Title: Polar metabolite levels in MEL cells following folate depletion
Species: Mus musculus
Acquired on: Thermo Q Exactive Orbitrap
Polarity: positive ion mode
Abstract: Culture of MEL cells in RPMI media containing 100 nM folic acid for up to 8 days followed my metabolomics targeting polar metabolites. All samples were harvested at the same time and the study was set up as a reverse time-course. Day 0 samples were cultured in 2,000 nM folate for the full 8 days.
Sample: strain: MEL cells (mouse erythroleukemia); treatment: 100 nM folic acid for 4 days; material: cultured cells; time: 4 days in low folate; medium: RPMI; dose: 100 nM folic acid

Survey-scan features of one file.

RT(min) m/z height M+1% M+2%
2.45 429.279 6.3e4 - -
2.45 372.274 6.2e4 - -
2.45 360.238 5.5e4 - -
2.45 259.165 5.5e4 - -
2.47 172.097 3.9e5 - -
2.47 301.118 2.8e5 - -
2.47 215.978 2.2e5 - -
2.47 182.092 1.4e5 - -
2.47 167.081 1.2e5 - -
2.47 124.076 9.3e4 - -
2.47 155.107 8.7e4 - -
2.47 368.425 6.7e4 - -
2.47 180.102 6.2e4 - -
2.49 257.153 1.1e5 - -
2.49 245.149 7.9e4 - -
2.49 212.164 7.3e4 - -
2.49 170.117 7.0e4 - -
2.50 334.295 1.2e5 - -
2.52 254.115 1.5e5 - -
2.52 786.658 1.0e5 - -
2.52 211.180 1.0e5 - -
2.52 302.121 6.1e4 - -
2.52 79.841 6.0e4 - -
2.54 198.053 4.6e5 - -
2.54 204.069 2.6e5 - -
2.54 199.087 1.4e5 - -
2.54 290.269 9.2e4 - -
2.57 286.117 2.2e5 - -
2.57 250.051 7.8e4 - -
2.57 125.082 7.0e4 - -
2.59 138.091 2.0e5 - -
2.59 254.160 1.2e5 - -
2.59 173.128 9.1e4 - -
2.59 727.545 7.5e4 - -
2.59 127.087 7.3e4 - -
2.59 347.314 6.9e4 - -
2.59 359.204 5.5e4 - -
2.62 169.076 3.5e5 - -
2.62 296.258 6.0e4 - -
2.64 304.299 6.6e5 26 -
2.64 133.086 1.7e5 - -
2.64 312.326 1.6e5 - -
2.64 270.315 7.8e4 - -
2.64 155.107 7.7e4 - -
2.64 116.071 7.5e4 - -
2.64 836.541 6.6e4 - -
2.64 246.133 6.6e4 - -
2.64 373.242 6.5e4 - -
2.64 292.175 6.1e4 - -
2.64 160.181 5.8e4 - -
2.64 717.526 5.7e4 - -
2.67 339.264 2.9e5 - -
2.67 346.310 2.0e5 - -
2.67 173.078 1.4e5 - -
2.67 241.203 1.2e5 - -
2.67 272.295 9.0e4 - -
2.67 211.200 7.3e4 - -
2.67 171.048 6.4e4 - -
2.67 263.139 6.3e4 - -
2.69 186.058 3.3e5 - -
2.71 89.060 3.7e5 - -
2.71 162.058 2.1e5 - -
2.71 159.082 1.2e5 - -
2.71 85.076 1.1e5 - -
2.71 160.153 1.0e5 - -
2.71 274.132 9.9e4 - -
2.71 206.139 7.5e4 - -
2.71 776.642 6.5e4 - -
2.71 837.616 6.5e4 - -
2.71 242.284 6.4e4 - -
2.71 284.294 5.7e4 - -
2.71 273.123 5.5e4 - -
2.74 188.055 7.9e5 11 -
2.74 74.060 1.9e5 - -
2.74 145.097 7.5e4 - -
2.74 731.605 7.5e4 - -
2.74 165.114 7.2e4 - -
2.74 125.107 7.2e4 - -
2.74 400.243 6.3e4 - -
2.76 100.076 2.2e5 - -
2.76 281.179 1.9e5 - -
2.76 664.460 1.4e5 - -
2.76 308.134 1.2e5 - -
2.76 214.253 1.0e5 - -
2.76 112.076 9.9e4 - -
2.76 749.616 9.6e4 - -
2.76 181.108 8.4e4 - -
2.76 223.117 8.1e4 - -
2.76 202.107 7.9e4 - -
2.76 183.169 7.0e4 - -
2.76 295.165 6.8e4 - -
2.76 354.124 6.4e4 - -
2.76 211.180 6.1e4 - -
2.79 131.081 4.6e5 - -
2.79 176.139 1.4e5 - -
2.79 309.086 1.3e5 - -
2.79 336.165 1.1e5 - -
2.79 253.191 9.9e4 - -
2.79 736.574 9.2e4 - -
2.79 86.060 7.1e4 - -
2.81 296.098 5.3e5 12 -
2.81 70.065 1.3e5 - -
2.81 142.123 9.4e4 - -
2.81 820.619 8.3e4 - -
2.81 311.269 7.9e4 - -
2.81 254.175 7.0e4 - -
2.81 257.099 5.7e4 - -
2.81 260.185 5.6e4 - -
2.84 228.048 8.4e4 - -
2.84 150.112 6.5e4 - -
2.84 299.054 5.7e4 - -
2.84 294.206 5.6e4 - -
2.84 268.154 5.9e4 - -
2.86 206.066 3.4e5 - -
2.86 252.144 3.0e5 - -
2.86 235.117 2.8e5 - -
2.86 152.071 1.2e5 - -
2.86 155.107 8.7e4 - -
2.86 159.168 6.5e4 - -
2.86 804.551 6.5e4 - -
2.86 125.107 6.4e4 - -
2.86 355.097 5.7e4 - -
2.86 143.040 5.6e4 - -
2.89 217.107 4.3e5 - -
2.89 244.263 2.4e5 - -
2.89 157.097 1.2e5 - -
2.89 166.097 8.9e4 - -
2.89 184.133 8.4e4 - -
2.89 217.155 7.7e4 - -
2.89 129.102 5.8e4 - -
2.91 198.112 9.8e4 - -
2.91 830.567 7.6e4 - -
2.91 302.232 7.5e4 - -
2.91 305.243 7.5e4 - -
2.91 127.087 7.2e4 - -
2.91 258.170 7.0e4 - -
2.91 208.154 6.9e4 - -
2.91 793.591 6.4e4 - -
2.91 730.572 6.2e4 - -
2.93 421.335 6.7e4 - -
2.93 163.133 6.4e4 - -
2.96 128.953 2.8e5 - -
2.96 286.310 1.4e5 - -
2.96 123.050 9.1e4 - -
2.96 187.108 8.2e4 - -
2.96 189.049 7.5e4 - -
2.96 570.457 7.4e4 - -
2.96 275.232 6.4e4 - -
2.96 173.081 6.4e4 - -
2.96 434.334 5.6e4 - -
2.98 178.123 3.5e5 - -
2.98 284.331 1.6e5 - -
2.98 348.326 1.6e5 35 -
2.98 144.927 1.5e5 - -
2.98 183.149 1.5e5 - -
2.98 154.097 1.3e5 - -
2.98 313.175 1.1e5 - -
2.98 790.536 8.8e4 - -
2.98 211.180 7.8e4 - -
2.98 648.462 7.6e4 - -
2.98 180.102 7.5e4 - -
2.98 770.566 7.3e4 - -
2.98 211.200 6.6e4 - -
2.98 250.051 5.8e4 - -
3.01 708.512 3.5e5 - -
3.01 191.061 2.7e5 - -
3.01 174.055 1.7e5 - -
3.01 83.060 1.5e5 - -
3.01 155.081 9.3e4 - -
3.01 241.203 8.3e4 - -
3.03 314.180 1.1e5 - -
3.03 143.082 6.2e4 - -
3.03 749.615 5.7e4 - -
3.06 129.075 3.3e5 - -
3.06 124.052 2.7e5 - -
3.06 275.106 2.0e5 - -
3.06 240.143 1.1e5 - -
3.06 462.190 9.7e4 - -
3.06 207.124 9.4e4 - -
3.06 97.991 9.1e4 - -
3.06 192.069 8.5e4 - -
3.06 176.038 7.8e4 - -
3.06 228.123 7.3e4 - -
3.06 274.201 5.6e4 - -
3.06 199.049 5.6e4 - -
3.06 320.163 6.9e4 - -
3.08 232.118 1.5e5 - -
3.08 98.096 7.3e4 - -
3.08 450.227 6.6e4 - -
3.08 90.055 6.4e4 - -
3.10 167.093 5.0e5 - -
3.10 223.117 1.5e5 - -
3.10 246.170 9.2e4 - -
3.10 148.025 8.4e4 - -
3.10 166.086 6.9e4 - -
3.10 172.097 6.8e4 - -
3.13 268.175 7.6e5 12 -
3.13 252.109 1.1e5 - -
3.13 245.099 9.5e4 - -
3.13 692.521 5.9e4 - -
3.13 455.178 5.9e4 - -
3.13 359.204 5.7e4 - -
3.15 257.153 7.5e4 - -
3.15 276.268 5.5e4 - -
3.18 127.087 1.1e5 - -
3.20 161.092 4.9e5 - -
3.20 148.097 4.9e5 - -
3.20 319.128 2.2e5 15 -
3.20 233.186 2.0e5 - -
3.20 144.066 2.0e5 - -
3.20 170.117 1.8e5 - -
3.20 139.018 1.3e5 - -
3.20 188.128 1.2e5 - -
3.20 171.185 9.1e4 - -
3.20 97.076 7.8e4 - -
3.20 143.040 7.0e4 - -
3.21 298.186 6.4e4 - -
3.23 240.179 1.1e5 - -
3.23 188.092 9.5e4 - -
3.23 270.154 8.7e4 - -
3.23 196.154 5.8e4 - -
3.23 129.102 5.5e4 - -
3.28 199.049 5.5e4 - -
3.30 161.050 1.1e5 - -
3.30 281.295 1.0e5 11 -
3.30 227.081 6.1e4 - -
3.33 239.175 5.6e5 - -
3.33 182.077 3.0e5 - -
3.33 141.051 2.0e5 - -
3.33 180.044 9.6e4 - -
3.33 179.061 9.0e4 - -
3.33 206.048 7.6e4 - -
3.33 187.108 6.6e4 - -
3.33 253.128 7.1e4 - -
3.35 259.128 2.9e5 12 -
3.35 148.043 2.5e5 - -
3.35 157.028 1.7e5 - -
3.35 203.139 1.3e5 - -
3.35 198.055 1.2e5 - -
3.35 263.139 7.8e4 - -
3.35 160.181 6.5e4 - -
3.35 119.081 6.3e4 - -
3.35 200.088 6.2e4 - -
3.35 159.061 6.1e4 - -
3.35 100.112 5.9e4 - -
3.35 363.223 5.6e4 - -
3.37 149.013 9.1e4 - -
3.37 238.180 6.0e4 - -
3.40 163.133 5.9e4 - -
3.42 164.067 1.9e5 - -
3.42 176.038 7.7e4 - -
3.45 147.076 5.0e5 - -
3.45 211.169 5.9e4 - -
3.47 228.232 2.8e5 - -
3.47 212.149 7.1e4 - -
3.48 300.091 6.5e4 - -
3.50 185.092 6.8e5 - -
3.50 284.233 1.3e5 - -
3.50 255.137 1.1e5 - -
3.50 394.134 8.7e4 - -
3.50 157.072 6.3e4 - -
3.50 812.670 5.9e4 - -
3.50 716.557 5.5e4 - -
3.52 142.620 1.3e5 - -
3.55 173.038 6.1e4 - -
3.55 117.066 6.0e4 - -
3.57 248.237 1.2e5 - -
3.57 233.149 9.3e4 - -
3.59 377.145 6.0e5 20 -
3.59 283.103 4.7e5 - -
3.59 273.045 1.8e5 - -
3.59 145.097 1.6e5 - -
3.59 170.072 1.4e5 - -
3.59 328.161 1.3e5 - -
3.59 210.079 1.2e5 - -
3.62 113.071 7.9e5 - -
3.62 100.039 4.1e5 - -
3.62 229.154 3.9e5 16 -
3.62 358.201 1.5e5 - -
3.62 317.113 1.2e5 - -
3.62 146.027 1.2e5 - -
3.62 129.102 8.1e4 - -
3.62 721.591 7.1e4 - -
3.62 344.181 6.6e4 - -
3.62 289.019 6.2e4 - -
3.62 112.076 6.2e4 - -
3.62 199.049 6.0e4 - -
3.62 203.184 5.8e4 - -
3.62 302.305 5.7e4 - -
3.64 121.040 2.4e5 - -
3.64 134.060 1.1e5 - -
3.64 292.175 1.0e5 - -
3.64 156.138 7.1e4 - -
3.64 389.239 7.0e4 - -
3.64 769.555 6.7e4 - -
3.64 284.107 5.8e4 - -
3.67 297.058 2.1e5 - -
3.67 113.035 1.6e5 - -
3.67 124.076 8.0e4 - -
3.67 815.634 7.0e4 - -
3.67 151.059 6.1e4 - -
3.69 139.050 3.6e5 - -
3.69 85.076 1.3e5 - -
3.69 171.078 1.3e5 - -
3.69 167.081 1.2e5 - -
3.69 196.077 1.0e5 - -
3.69 273.070 9.3e4 - -
3.69 125.107 8.8e4 - -
3.69 355.116 8.4e4 - -
3.69 648.461 7.6e4 - -
3.69 206.048 6.4e4 - -
3.69 410.186 5.5e4 - -
3.72 200.128 5.5e4 - -
3.77 312.130 1.9e5 - -
3.77 151.116 7.2e4 - -
3.77 145.170 5.5e4 - -
3.79 209.102 1.0e5 - -
3.81 150.055 6.1e5 - -
3.81 241.093 5.2e5 - -
3.81 274.139 1.6e5 - -
3.81 304.259 1.3e5 - -
3.81 125.082 8.2e4 - -
3.81 369.351 5.7e4 - -
3.84 146.081 1.4e5 - -
3.84 217.064 9.2e4 - -
3.84 156.102 5.7e4 - -
3.89 164.092 3.0e5 - -
3.91 319.197 2.2e5 - -
3.91 157.170 2.1e5 - -
3.91 238.093 1.9e5 - -
3.91 130.059 9.1e4 - -
3.91 157.072 9.0e4 - -
3.91 254.160 8.1e4 - -
3.91 165.113 7.1e4 - -
3.91 211.169 6.5e4 - -
3.91 170.092 5.7e4 - -
3.94 124.087 3.8e5 - -
3.94 124.039 1.3e5 - -
3.94 143.040 5.7e4 - -
3.96 269.161 7.9e4 - -
3.96 464.206 6.6e4 - -
3.99 229.097 3.5e5 - -
3.99 245.113 3.2e5 - -
3.99 245.222 1.1e5 - -
3.99 262.201 9.2e4 - -
3.99 357.213 7.1e4 - -
3.99 732.588 6.2e4 - -
3.99 246.170 5.6e4 - -
3.99 160.181 5.5e4 - -
4.01 128.071 7.3e4 - -
4.01 173.128 6.8e4 - -
4.01 163.133 6.8e4 - -
4.08 257.153 5.7e4 - -
4.11 180.102 8.7e4 - -
4.11 141.066 6.4e4 - -
4.13 204.106 7.0e4 - -
4.16 296.135 1.2e5 - -
4.16 119.085 6.7e4 - -
4.16 260.185 5.8e4 - -
4.16 251.077 2.7e5 - -
4.18 258.108 4.7e5 - -
4.18 246.133 8.2e4 - -
4.18 769.591 5.7e4 - -
4.21 248.160 6.4e5 - -
4.21 349.208 9.8e4 - -
4.21 228.123 6.4e4 - -
4.21 157.097 6.0e4 - -
4.21 155.118 6.0e4 - -
4.23 152.057 2.8e5 - -
4.23 112.050 2.4e5 - -
4.23 114.055 6.6e4 - -
4.23 140.057 6.2e4 - -
4.26 249.164 7.5e4 - -
4.28 264.144 3.5e5 13 -
4.28 180.087 2.2e5 - -
4.28 416.050 9.3e4 - -
4.28 148.025 7.4e4 - -
4.28 310.310 7.3e4 - -
4.28 156.065 5.6e4 - -
4.30 203.103 5.7e5 - -
4.30 189.123 2.2e5 - -
4.30 158.137 9.6e4 - -
4.30 227.102 9.0e4 - -
4.30 306.300 5.6e4 - -
4.33 180.065 5.2e5 12 -
4.33 174.076 2.9e5 - -
4.33 155.081 1.7e5 - -
4.33 219.134 1.1e5 - -
4.33 242.222 1.1e5 - -
4.33 305.171 7.1e4 - -
4.35 220.132 5.6e4 - -
4.38 112.039 7.9e4 - -
4.38 148.982 6.6e4 - -
4.40 191.048 5.7e5 - -
4.40 175.108 2.2e5 - -
4.40 100.112 8.0e4 - -
4.43 138.034 5.7e5 - -
4.43 130.050 3.2e5 - -
4.43 220.107 2.0e5 - -
4.43 368.153 9.0e4 - -
